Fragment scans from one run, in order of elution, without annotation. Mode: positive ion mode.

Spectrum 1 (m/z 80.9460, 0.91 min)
80.9474 [37]
79.0212 [543]
65.9932 [82]
63.9976 [999]
62.9897 [41]
62.0185 [42]
61.0105 [145]
48.9905 [39]
46.9948 [103]
44.9792 [22]

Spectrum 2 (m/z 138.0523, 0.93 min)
138.0546 [999]
124.0389 [34]
121.0644 [44]
106.0285 [32]
103.0541 [12]
97.0476 [11]
96.0444 [330]
95.0689 [23]
94.0652 [440]
93.0696 [12]
93.0571 [26]
92.0495 [17]
91.0542 [14]
80.9478 [31]
79.0391 [11]
78.0336 [217]
73.0282 [23]
67.0538 [20]
65.0220 [13]
63.0262 [12]
53.0386 [15]

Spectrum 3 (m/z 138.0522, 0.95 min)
138.0546 [999]
124.0391 [36]
121.0644 [41]
106.0283 [35]
103.0542 [13]
97.0479 [19]
96.0445 [327]
95.0686 [18]
94.0651 [459]
93.0699 [14]
93.0571 [30]
92.0493 [18]
91.0549 [13]
80.9478 [31]
79.0379 [11]
78.0336 [230]
73.0282 [22]
67.0542 [18]
65.0219 [17]
53.0385 [17]

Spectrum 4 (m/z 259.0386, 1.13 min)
259.0420 [269]
241.0773 [70]
241.0341 [118]
229.0328 [176]
223.0672 [137]
217.0691 [134]
215.0114 [55]
211.9531 [53]
205.0548 [95]
203.1775 [60]
199.0205 [114]
190.0392 [56]
177.0243 [82]
175.0451 [72]
170.0344 [50]
169.0137 [81]
159.0129 [49]
158.0369 [63]
156.9492 [49]
145.0499 [121]
138.9997 [57]
85.0282 [412]
82.9453 [591]
80.9476 [999]
62.9821 [132]
60.0806 [56]
59.0493 [69]
55.0180 [55]

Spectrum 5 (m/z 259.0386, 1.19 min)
257.1242 [69]
243.1357 [71]
243.0442 [69]
243.0307 [85]
242.1500 [82]
241.0334 [230]
223.0653 [118]
217.0671 [112]
205.0553 [84]
201.0345 [73]
199.0226 [139]
197.1280 [89]
175.0442 [69]
171.0630 [110]
171.0232 [86]
155.0685 [82]
152.0801 [75]
146.0308 [69]
145.1015 [66]
101.0076 [64]
98.9186 [84]
86.0954 [64]
85.0277 [99]
84.0442 [203]
83.0597 [113]
82.9450 [556]
80.9476 [999]
62.9816 [139]

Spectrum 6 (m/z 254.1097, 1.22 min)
254.1132 [999]
252.0609 [11]
226.1190 [28]
219.0341 [10]
209.1113 [23]
208.1076 [96]
207.0542 [9]
192.1125 [15]
191.0825 [16]
190.0974 [15]
178.0964 [14]
166.0854 [11]
165.1023 [42]
164.0449 [10]
151.0858 [8]
151.0750 [9]
150.0911 [17]
138.0928 [8]
138.0295 [10]
137.0295 [10]
133.0654 [12]
120.0799 [13]
96.9218 [8]
82.9444 [42]
82.0733 [9]
81.0694 [43]
80.9476 [152]
60.0554 [73]

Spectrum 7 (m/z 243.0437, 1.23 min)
243.0470 [38]
241.1542 [999]
209.0923 [21]
205.0676 [176]
205.0189 [27]
203.0549 [29]
196.0979 [37]
186.0992 [41]
159.0040 [24]
146.0294 [22]
128.1064 [28]
125.0198 [28]
110.0093 [20]
84.0805 [53]
84.0442 [22]
82.9459 [33]
80.9486 [36]
58.0650 [102]

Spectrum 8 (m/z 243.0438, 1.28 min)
243.0460 [35]
241.1545 [999]
224.1410 [42]
223.1236 [51]
205.0674 [355]
204.0264 [35]
203.0527 [65]
201.0369 [24]
199.1083 [23]
196.0968 [62]
194.0682 [22]
186.0993 [72]
184.0150 [26]
183.0304 [30]
163.0005 [23]
142.0207 [24]
141.0501 [27]
128.1072 [52]
125.0207 [89]
120.0791 [26]
120.0315 [23]
114.0416 [25]
84.9947 [24]
84.0810 [89]
83.0604 [45]
82.9442 [86]
80.9474 [85]
58.0651 [126]

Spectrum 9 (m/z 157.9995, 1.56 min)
156.0838 [183]
148.0450 [140]
146.0297 [315]
137.9976 [224]
137.0300 [231]
137.0012 [265]
136.0007 [999]
131.9743 [208]
123.0126 [303]
119.0349 [186]
118.0345 [250]
117.9904 [376]
113.0698 [241]
106.9912 [174]
99.9799 [612]
93.0702 [162]
88.0755 [315]
84.9607 [269]
83.0131 [148]
73.0296 [198]
72.0804 [215]
70.0654 [152]
62.9816 [215]
60.0808 [157]
58.0645 [403]
56.9642 [190]
55.0171 [174]
46.0291 [138]

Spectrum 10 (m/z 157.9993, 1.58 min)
156.0837 [341]
142.0868 [242]
137.9973 [202]
136.0012 [999]
123.1160 [242]
119.0346 [259]
118.0361 [377]
117.9896 [213]
114.0902 [191]
113.9640 [226]
102.9690 [190]
102.0547 [306]
101.9771 [190]
99.9793 [653]
88.0762 [188]
85.0650 [277]
81.0692 [304]
80.9470 [330]
73.0282 [268]
72.0807 [221]
71.0484 [202]
70.0636 [308]
62.9815 [264]
59.0476 [246]
58.0646 [837]
56.9644 [312]
55.0541 [226]
45.0328 [242]

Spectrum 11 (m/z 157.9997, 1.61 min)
156.0846 [324]
138.9922 [380]
137.0028 [161]
136.0008 [999]
131.9731 [196]
130.0642 [209]
123.0132 [220]
117.9912 [272]
115.0408 [242]
114.0905 [338]
102.0543 [426]
101.9770 [347]
100.0783 [159]
99.9793 [623]
98.0970 [165]
96.0806 [207]
88.0758 [491]
82.9987 [188]
80.9475 [282]
70.0651 [261]
68.9971 [169]
62.9815 [338]
58.9527 [184]
58.0650 [746]
57.0710 [199]
56.9645 [347]
55.0537 [217]
55.0184 [226]

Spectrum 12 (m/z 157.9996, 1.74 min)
156.1037 [115]
156.0476 [113]
142.0776 [121]
137.9981 [209]
137.0445 [121]
136.0003 [621]
131.9745 [180]
119.0324 [163]
117.9900 [213]
116.0733 [109]
114.0905 [252]
106.9916 [141]
102.0899 [143]
99.9798 [349]
99.0458 [106]
97.0098 [131]
88.0751 [209]
87.0443 [112]
85.0659 [107]
84.9603 [268]
75.0438 [107]
72.0803 [190]
70.0646 [213]
60.0806 [250]
58.0715 [137]
58.0649 [999]
56.9639 [275]
55.0177 [146]

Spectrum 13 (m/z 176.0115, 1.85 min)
176.0127 [52]
174.1121 [97]
174.0240 [34]
169.0453 [103]
152.9974 [74]
151.0077 [64]
148.0184 [477]
146.0298 [251]
143.0129 [56]
141.0511 [34]
139.0184 [36]
134.9873 [45]
130.0077 [70]
128.0190 [140]
125.0023 [999]
123.0137 [136]
120.0232 [126]
118.0356 [77]
116.9758 [696]
114.9878 [35]
110.0086 [149]
106.9916 [916]
97.9692 [33]
97.0077 [509]
88.9812 [83]
78.9964 [245]
72.9859 [52]
55.9341 [32]

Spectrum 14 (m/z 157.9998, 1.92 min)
156.0844 [278]
146.0293 [171]
138.9896 [151]
137.0011 [138]
136.0008 [999]
131.9748 [277]
127.0384 [184]
125.0028 [182]
120.9822 [138]
119.0328 [310]
117.9906 [319]
116.9747 [138]
101.9778 [162]
99.9797 [719]
97.9682 [252]
97.0073 [168]
88.0752 [236]
85.0648 [142]
84.9593 [275]
71.0508 [133]
70.0636 [149]
67.0544 [133]
58.0650 [912]
57.0704 [160]
57.0331 [138]
56.9645 [549]
53.0383 [230]
45.0335 [182]

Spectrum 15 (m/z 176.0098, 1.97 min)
176.0134 [65]
171.0380 [37]
169.0449 [42]
152.9981 [59]
151.0082 [64]
149.0217 [31]
148.0185 [531]
147.0307 [40]
146.0302 [174]
143.0136 [56]
139.0181 [40]
132.9978 [37]
130.0162 [39]
130.0077 [118]
128.0198 [83]
125.0023 [999]
123.0142 [80]
120.0233 [122]
118.0343 [69]
116.9756 [622]
114.9867 [34]
112.0062 [33]
110.0085 [99]
106.9917 [781]
97.0076 [476]
88.9809 [55]
78.9965 [218]
72.9854 [44]

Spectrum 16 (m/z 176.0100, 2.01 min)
176.0133 [54]
171.0358 [56]
169.0460 [70]
158.0028 [43]
152.9975 [55]
151.0089 [29]
148.0187 [354]
146.0295 [178]
143.0132 [56]
139.0171 [38]
134.9876 [33]
130.0082 [115]
128.0187 [113]
125.0023 [999]
123.0137 [91]
120.0235 [95]
118.0343 [59]
117.9797 [26]
116.9760 [640]
111.0094 [25]
110.0084 [75]
106.9918 [896]
97.0074 [567]
91.0540 [33]
88.9808 [44]
78.9969 [191]
72.9859 [38]
63.0019 [59]

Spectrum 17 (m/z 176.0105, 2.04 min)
176.0129 [55]
174.1112 [37]
171.0353 [56]
169.0461 [37]
158.0025 [57]
152.9979 [61]
148.0181 [390]
146.0297 [170]
143.0118 [57]
139.0185 [30]
134.9859 [39]
130.0071 [96]
128.0187 [111]
125.0020 [999]
123.0132 [82]
120.0233 [77]
118.0340 [63]
116.9761 [736]
112.0054 [40]
110.0088 [118]
106.9917 [870]
97.0074 [578]
88.9811 [75]
86.9915 [34]
78.9968 [240]
72.9862 [61]
69.0332 [38]
63.0021 [44]

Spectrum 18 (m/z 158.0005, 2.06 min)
154.9894 [137]
149.9855 [183]
138.9921 [208]
136.0004 [751]
131.9722 [230]
125.0024 [226]
120.0229 [199]
117.9893 [343]
116.9757 [140]
112.9838 [142]
108.9581 [180]
106.9908 [137]
101.0070 [190]
99.9804 [216]
97.9907 [172]
97.9680 [314]
97.0085 [250]
84.9600 [288]
83.0490 [140]
81.0695 [147]
69.0699 [135]
67.0535 [199]
60.0800 [176]
58.0648 [672]
56.9646 [999]
56.9421 [156]
55.0551 [190]
55.0187 [174]

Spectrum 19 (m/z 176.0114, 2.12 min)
176.0134 [76]
174.1131 [23]
169.0455 [30]
158.0023 [42]
153.9572 [24]
152.9975 [65]
151.0097 [33]
148.0184 [418]
146.0296 [129]
143.0134 [72]
134.9856 [27]
131.9737 [23]
130.0171 [23]
130.0074 [136]
129.0201 [29]
128.0184 [47]
127.0063 [34]
125.0023 [999]
123.0137 [56]
120.0234 [107]
116.9760 [737]
110.0087 [104]
106.9919 [925]
97.0076 [588]
88.9822 [34]
78.9966 [257]
72.9862 [62]
55.9341 [29]

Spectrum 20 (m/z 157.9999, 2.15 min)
142.0764 [183]
138.9916 [176]
136.9519 [194]
136.0014 [694]
135.0538 [157]
131.9753 [345]
125.0026 [294]
118.0326 [166]
117.9914 [234]
115.0386 [173]
114.0910 [204]
112.0785 [199]
110.0688 [201]
106.9916 [240]
102.0136 [162]
100.9324 [171]
99.9797 [541]
97.9679 [370]
97.0083 [381]
95.0862 [178]
95.0488 [187]
93.0692 [150]
88.0757 [187]
58.9531 [155]
58.0645 [999]
56.9643 [430]
55.0542 [472]
55.0189 [178]

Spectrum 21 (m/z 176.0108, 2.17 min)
176.0131 [66]
171.0339 [34]
169.0456 [38]
158.0031 [75]
152.9974 [65]
151.0079 [30]
148.0181 [383]
146.0294 [115]
143.0126 [56]
134.9864 [38]
131.9742 [36]
130.0085 [101]
128.0192 [80]
125.0021 [999]
123.0136 [54]
120.0232 [102]
118.0342 [58]
116.9760 [717]
110.0085 [86]
106.9917 [866]
97.9677 [25]
97.0075 [601]
88.9815 [70]
86.0184 [24]
78.9969 [280]
72.9868 [51]
63.0025 [37]
55.9327 [25]

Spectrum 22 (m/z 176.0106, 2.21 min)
176.0138 [52]
171.0337 [59]
158.0018 [61]
152.9971 [54]
151.0084 [25]
148.0181 [436]
146.0296 [159]
143.0126 [57]
139.0163 [24]
134.9866 [38]
131.9731 [28]
130.0080 [92]
128.0188 [64]
125.0021 [999]
123.0136 [48]
120.0234 [98]
119.0498 [25]
118.0353 [28]
117.9783 [23]
116.9758 [799]
110.0082 [38]
106.9915 [760]
97.9687 [29]
97.0076 [630]
88.9815 [40]
78.9966 [230]
72.9864 [52]
63.0020 [32]

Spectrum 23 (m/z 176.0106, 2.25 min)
176.0127 [46]
174.1115 [32]
171.0334 [32]
158.0032 [66]
152.9966 [75]
151.0082 [31]
148.0180 [356]
146.0294 [114]
143.0398 [23]
143.0134 [58]
139.0182 [26]
134.9871 [44]
130.0085 [87]
129.0198 [24]
128.0185 [51]
125.0023 [999]
123.0139 [46]
120.0230 [80]
118.0349 [31]
116.9758 [716]
110.0088 [53]
106.9915 [823]
97.9690 [25]
97.0074 [483]
88.9810 [45]
78.9967 [193]
72.9861 [35]
63.0018 [44]

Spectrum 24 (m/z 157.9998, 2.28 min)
149.9856 [107]
138.9909 [168]
136.9511 [95]
136.0004 [308]
131.9745 [191]
126.9682 [127]
124.9990 [154]
119.0360 [127]
117.9913 [167]
116.9772 [107]
115.0171 [98]
113.9652 [115]
108.9581 [177]
106.9902 [166]
97.0070 [232]
88.0762 [145]
84.9669 [95]
84.9592 [286]
83.0504 [109]
81.0694 [153]
78.9973 [97]
72.9379 [164]
72.0811 [119]
68.9973 [122]
59.0492 [100]
58.0650 [999]
56.9647 [390]
55.0535 [107]

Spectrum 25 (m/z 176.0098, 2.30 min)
171.0349 [32]
169.0457 [34]
158.0025 [41]
152.9972 [85]
148.0182 [439]
146.0292 [98]
143.0390 [29]
143.0124 [67]
139.0184 [31]
134.9865 [57]
130.0079 [94]
128.0194 [70]
125.0024 [999]
123.0141 [39]
120.0234 [106]
119.0487 [22]
118.0354 [39]
116.9759 [871]
110.0080 [62]
106.9917 [919]
97.9681 [27]
97.0075 [523]
88.9817 [56]
86.9931 [26]
86.0179 [22]
78.9968 [204]
72.9856 [45]
63.0018 [48]

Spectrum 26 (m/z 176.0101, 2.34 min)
176.0136 [75]
174.1125 [28]
169.0457 [24]
158.0034 [43]
152.9979 [51]
149.0219 [26]
148.0184 [400]
146.0301 [96]
143.0134 [35]
134.9868 [25]
131.9739 [24]
130.0074 [107]
128.0194 [51]
125.0022 [999]
123.0139 [46]
120.0238 [128]
116.9761 [741]
114.9884 [23]
111.0093 [20]
110.0088 [63]
106.9916 [952]
105.0032 [22]
97.0078 [598]
88.9817 [58]
78.9967 [258]
72.9861 [63]
63.0016 [56]
57.0335 [21]

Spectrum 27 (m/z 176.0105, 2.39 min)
176.0134 [57]
171.0346 [25]
158.0030 [54]
152.9973 [70]
148.0186 [443]
146.0298 [71]
143.0131 [48]
139.0191 [23]
134.9863 [34]
131.9745 [25]
130.0080 [126]
128.0194 [68]
125.0025 [999]
123.0140 [35]
120.0234 [83]
117.9801 [26]
116.9760 [799]
110.0078 [47]
106.9918 [942]
97.9692 [21]
97.0078 [541]
91.0540 [20]
88.9813 [46]
78.9973 [230]
72.9864 [72]
63.0020 [52]

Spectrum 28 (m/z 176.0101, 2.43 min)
176.0127 [48]
171.0336 [25]
158.0034 [47]
152.9970 [68]
148.0182 [445]
146.0297 [68]
143.0123 [52]
139.0172 [21]
134.9862 [36]
130.0078 [101]
128.0193 [34]
125.0022 [999]
123.0133 [23]
120.0231 [88]
118.0344 [24]
117.9789 [21]
116.9762 [711]
110.0086 [62]
106.9917 [891]
97.0075 [618]
88.9814 [65]
78.9968 [202]
72.9864 [45]
63.0022 [34]
55.9346 [20]

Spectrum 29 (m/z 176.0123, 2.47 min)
176.0129 [68]
171.0353 [44]
158.0025 [60]
152.9973 [87]
148.0184 [396]
146.0299 [73]
143.0127 [55]
130.0078 [101]
128.0188 [23]
127.0061 [20]
125.0021 [999]
123.0145 [36]
120.0239 [113]
116.9759 [709]
110.0089 [38]
106.9917 [968]
97.9676 [27]
97.0074 [583]
91.0544 [22]
88.9813 [82]
86.0174 [20]
78.9967 [213]
72.9863 [55]
63.0020 [36]

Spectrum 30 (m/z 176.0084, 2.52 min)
171.0342 [27]
158.0028 [55]
152.9970 [59]
148.0183 [441]
146.0294 [67]
143.0399 [28]
143.0127 [43]
139.0187 [26]
134.9866 [50]
130.0082 [91]
128.0186 [29]
125.0023 [999]
120.0234 [86]
116.9758 [706]
110.0087 [30]
106.9916 [863]
97.9684 [27]
97.0074 [579]
88.9816 [61]
86.0169 [22]
78.9968 [210]
72.9859 [37]
63.0018 [43]

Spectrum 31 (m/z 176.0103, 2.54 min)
176.0135 [72]
171.0357 [22]
158.0025 [61]
152.9983 [53]
148.0184 [386]
146.0302 [35]
143.0129 [64]
139.0181 [31]
134.9872 [59]
131.9733 [33]
130.0075 [86]
128.0190 [22]
125.0024 [999]
123.0140 [26]
120.0232 [92]
118.0348 [28]
116.9761 [805]
110.0090 [30]
106.9917 [960]
97.9685 [27]
97.0076 [744]
91.0533 [23]
88.9810 [57]
78.9970 [259]
72.9866 [71]
63.0021 [44]

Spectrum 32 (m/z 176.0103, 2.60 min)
176.0131 [75]
171.0355 [24]
158.0026 [70]
152.9977 [56]
148.0185 [390]
146.0296 [31]
143.0130 [59]
134.9869 [47]
130.0076 [85]
125.0023 [999]
123.0143 [24]
120.0232 [75]
118.0342 [24]
116.9761 [734]
106.9915 [899]
97.9683 [28]
97.0077 [612]
88.9816 [44]
78.9968 [223]
72.9865 [31]
63.0021 [29]

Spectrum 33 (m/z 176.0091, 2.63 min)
176.0130 [57]
171.0347 [30]
158.0031 [51]
152.9976 [71]
148.0181 [423]
146.0300 [43]
143.0131 [50]
139.0183 [35]
134.9860 [52]
130.0077 [111]
128.0197 [22]
125.0021 [963]
120.0233 [82]
118.0342 [22]
116.9759 [760]
110.0079 [24]
106.9916 [999]
97.9685 [29]
97.0075 [555]
88.9817 [46]
78.9968 [234]
72.9861 [66]
63.0018 [32]

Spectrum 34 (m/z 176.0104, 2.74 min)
176.0138 [70]
171.0351 [29]
158.0034 [53]
152.9974 [57]
148.0181 [384]
146.0304 [32]
143.0126 [59]
134.9872 [42]
130.0075 [99]
128.0193 [24]
125.0023 [999]
120.0231 [83]
116.9760 [749]
110.0087 [31]
106.9918 [861]
97.9686 [21]
97.0074 [568]
88.9811 [61]
78.9968 [282]
72.9860 [58]
63.0022 [28]

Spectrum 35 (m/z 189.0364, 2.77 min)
173.0082 [120]
169.0489 [74]
167.9740 [88]
167.9516 [125]
167.0132 [91]
162.0062 [73]
150.0130 [93]
149.0233 [104]
149.0032 [63]
146.0289 [110]
144.9361 [71]
143.0335 [93]
139.0184 [190]
138.9906 [192]
131.9301 [77]
129.0142 [64]
128.0413 [94]
127.0386 [999]
123.0142 [92]
121.9658 [67]
121.0078 [104]
115.0390 [826]
101.0230 [96]
97.0067 [123]
90.9033 [93]
84.9596 [322]
68.9969 [477]
67.0178 [485]

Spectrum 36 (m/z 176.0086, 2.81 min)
171.0343 [47]
158.0024 [47]
152.9970 [101]
148.0179 [433]
146.0297 [55]
143.0131 [44]
139.0183 [26]
134.9872 [50]
130.0070 [100]
128.0195 [26]
127.0062 [23]
126.0057 [29]
125.0023 [999]
120.0231 [96]
118.9418 [21]
116.9761 [758]
110.0091 [44]
106.9918 [979]
97.0075 [704]
88.9819 [42]
86.0175 [29]
78.9967 [266]
72.9861 [73]
63.0019 [40]

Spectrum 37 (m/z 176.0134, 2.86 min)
176.0132 [48]
158.0011 [41]
152.9976 [72]
148.0180 [398]
146.0286 [31]
143.0125 [65]
134.9870 [42]
131.9740 [27]
130.0078 [100]
128.0191 [25]
125.0023 [999]
120.0234 [84]
118.0348 [23]
117.9799 [23]
116.9761 [742]
113.9631 [21]
106.9916 [899]
97.9696 [25]
97.0074 [578]
88.9818 [64]
86.0183 [29]
78.9972 [212]
72.9866 [59]
63.0021 [42]

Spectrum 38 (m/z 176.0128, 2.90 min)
176.0131 [84]
171.0349 [28]
158.0027 [68]
152.9965 [68]
148.0183 [433]
146.0298 [32]
143.0127 [44]
134.9874 [43]
130.0079 [120]
125.0022 [999]
123.0126 [21]
120.0231 [82]
117.9801 [22]
116.9760 [869]
113.9632 [21]
110.0075 [37]
106.9917 [937]
97.9695 [21]
97.0075 [673]
88.9816 [56]
86.0174 [28]
78.9967 [288]
72.9860 [73]
63.0018 [48]
55.9344 [24]

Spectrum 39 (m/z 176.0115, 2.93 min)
176.0127 [78]
171.0343 [30]
158.0034 [40]
152.9966 [70]
148.0186 [397]
146.0309 [20]
143.0123 [42]
134.9872 [61]
130.0074 [105]
126.0055 [23]
125.0023 [999]
120.0238 [87]
116.9761 [774]
110.0077 [25]
106.9918 [920]
97.9690 [25]
97.0076 [650]
88.9810 [85]
78.9969 [254]
72.9858 [63]
63.0020 [53]
56.9644 [21]

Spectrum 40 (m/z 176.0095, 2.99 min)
176.0133 [55]
171.0347 [30]
158.0024 [69]
152.9971 [71]
148.0184 [409]
143.0132 [54]
139.0182 [22]
134.9861 [44]
131.9742 [24]
130.0076 [91]
128.0195 [20]
125.0025 [927]
123.0131 [23]
120.0234 [74]
119.0487 [25]
116.9760 [721]
110.0084 [31]
106.9917 [999]
97.9677 [22]
97.0075 [585]
88.9817 [48]
78.9969 [248]
72.9867 [38]
63.0024 [60]

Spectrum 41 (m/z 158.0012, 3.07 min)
156.0807 [203]
154.9893 [134]
154.9629 [91]
149.9843 [102]
138.9908 [164]
137.9897 [95]
136.9530 [100]
135.9992 [177]
133.9751 [96]
131.9740 [304]
126.9676 [100]
125.0240 [86]
125.0001 [94]
116.9751 [122]
116.0020 [177]
115.9632 [86]
113.9643 [134]
108.9588 [128]
106.9926 [135]
97.9689 [339]
97.0079 [253]
90.9479 [151]
85.0648 [100]
84.9594 [445]
58.0644 [655]
57.0698 [211]
56.9647 [999]
55.0180 [134]

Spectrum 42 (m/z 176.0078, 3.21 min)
171.0345 [29]
158.0038 [75]
152.9979 [79]
149.0223 [21]
148.0186 [438]
146.0296 [38]
143.0135 [46]
139.0193 [25]
134.9876 [37]
131.9736 [29]
130.0077 [101]
125.0026 [999]
123.0139 [20]
120.0235 [109]
116.9762 [751]
106.9918 [928]
97.9680 [22]
97.0075 [599]
88.9815 [64]
78.9968 [231]
72.9862 [58]
63.0019 [49]

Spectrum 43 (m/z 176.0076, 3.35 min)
171.0343 [30]
158.0026 [85]
152.9973 [64]
148.0187 [439]
146.0301 [24]
143.0130 [42]
134.9859 [61]
131.9740 [28]
130.0082 [108]
125.0027 [944]
120.0235 [84]
116.9763 [834]
111.0236 [20]
110.0093 [22]
106.9919 [999]
97.9680 [24]
97.0078 [555]
88.9813 [72]
78.9969 [238]
72.9863 [56]
63.0020 [45]

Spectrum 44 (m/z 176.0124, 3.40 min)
176.0134 [82]
171.0334 [22]
158.0027 [56]
152.9977 [68]
148.0182 [368]
146.0296 [29]
143.0140 [43]
139.0176 [27]
134.9868 [50]
131.9736 [28]
130.0077 [118]
125.0023 [966]
120.0234 [97]
116.9762 [810]
106.9918 [999]
97.9684 [25]
97.0076 [593]
90.9477 [24]
88.9819 [57]
78.9968 [206]
72.9863 [51]
63.0021 [39]

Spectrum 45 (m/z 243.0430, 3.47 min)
221.1145 [60]
207.9854 [277]
204.9472 [60]
202.9795 [369]
187.0982 [120]
185.9736 [106]
184.9692 [999]
177.9824 [82]
177.9560 [133]
176.9960 [57]
174.9845 [95]
166.9788 [67]
166.9585 [181]
159.9453 [70]
157.1002 [87]
148.9757 [73]
147.1180 [84]
142.0347 [61]
140.9590 [70]
135.1150 [79]
130.9693 [58]
108.9591 [79]
97.0653 [79]
85.0283 [695]
83.0482 [90]
74.9515 [57]
57.0350 [73]
56.9651 [124]

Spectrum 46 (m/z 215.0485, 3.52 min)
212.9561 [93]
193.0335 [86]
190.0286 [102]
176.9804 [85]
176.0132 [864]
172.9563 [111]
169.9496 [159]
168.9738 [142]
167.9501 [292]
162.0065 [241]
158.0027 [805]
152.9954 [84]
149.9402 [344]
148.0187 [279]
144.0807 [101]
143.9981 [116]
138.9908 [381]
133.9269 [178]
131.9295 [289]
125.9865 [112]
125.0024 [999]
116.9759 [717]
106.9916 [837]
97.0068 [181]
90.9033 [104]
84.9599 [360]
81.0696 [184]
78.9968 [107]

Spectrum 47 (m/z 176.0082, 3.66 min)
171.0343 [21]
158.0024 [57]
152.9979 [53]
148.0184 [420]
146.0310 [32]
143.0394 [24]
143.0132 [36]
139.0182 [24]
134.9866 [63]
131.9741 [23]
130.0088 [92]
125.0024 [999]
120.0233 [101]
117.9792 [24]
116.9761 [841]
111.0226 [22]
110.0089 [20]
106.9917 [985]
97.9686 [20]
97.0077 [629]
88.9815 [56]
78.9969 [219]
72.9858 [46]
63.0018 [61]

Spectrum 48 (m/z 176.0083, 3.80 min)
171.0350 [33]
158.0035 [30]
152.9967 [72]
148.0180 [412]
143.0122 [42]
139.0170 [39]
134.9864 [46]
130.0072 [82]
128.0190 [29]
125.0022 [999]
120.0236 [111]
117.9788 [29]
116.9761 [729]
110.0084 [30]
106.9917 [965]
97.9686 [27]
97.0076 [523]
88.9808 [63]
78.9968 [244]
72.9861 [52]
63.0018 [33]

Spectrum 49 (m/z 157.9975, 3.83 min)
156.0795 [144]
154.9643 [87]
148.0168 [109]
144.0033 [93]
142.0780 [88]
138.9921 [108]
131.9717 [135]
128.0169 [85]
126.9675 [127]
125.0025 [292]
120.0253 [86]
116.9745 [135]
113.9632 [132]
106.9919 [204]
99.0894 [85]
97.9681 [289]
97.0071 [603]
90.9470 [254]
85.0647 [102]
84.9589 [146]
81.0125 [92]
78.9972 [102]
72.9862 [102]
72.0807 [140]
71.0508 [100]
58.0647 [999]
56.9644 [494]
56.9422 [118]

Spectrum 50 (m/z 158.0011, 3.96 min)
156.0816 [115]
148.0184 [105]
139.9897 [78]
138.9923 [69]
136.0014 [211]
135.9702 [179]
134.0114 [132]
131.9723 [140]
127.0258 [73]
126.0453 [71]
125.0029 [328]
120.9812 [148]
118.9435 [71]
116.9750 [268]
113.9640 [94]
106.9909 [269]
97.9908 [96]
97.9676 [165]
97.0076 [194]
84.9598 [299]
81.0695 [217]
74.9754 [64]
71.0844 [70]
58.0652 [791]
57.0689 [123]
56.9648 [999]
56.9424 [137]
55.0537 [117]

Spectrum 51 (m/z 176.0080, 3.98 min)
158.0030 [59]
152.9964 [80]
148.0180 [383]
146.0292 [21]
143.0129 [27]
134.9862 [48]
130.0074 [105]
128.0188 [23]
125.0020 [916]
120.0230 [100]
116.9761 [756]
106.9918 [999]
97.9675 [21]
97.0076 [636]
88.9814 [49]
78.9971 [209]
72.9860 [47]
63.0021 [50]

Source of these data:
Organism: Taonia atomaria
MS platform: LCMS q-TOF
Study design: Surface metabolome of the brown alga Taonia atomaria was compared between basal, median and apical thallus parts sampled at two sites. Surface extracts were made by a 5 s methanol dip and analysed by LC-QToF MS in positive mode.
This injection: extract: methanol surface dip (5 s); material: thallus surface
Project: Taonia atomaria intrathallE project LCMS pos
Accession: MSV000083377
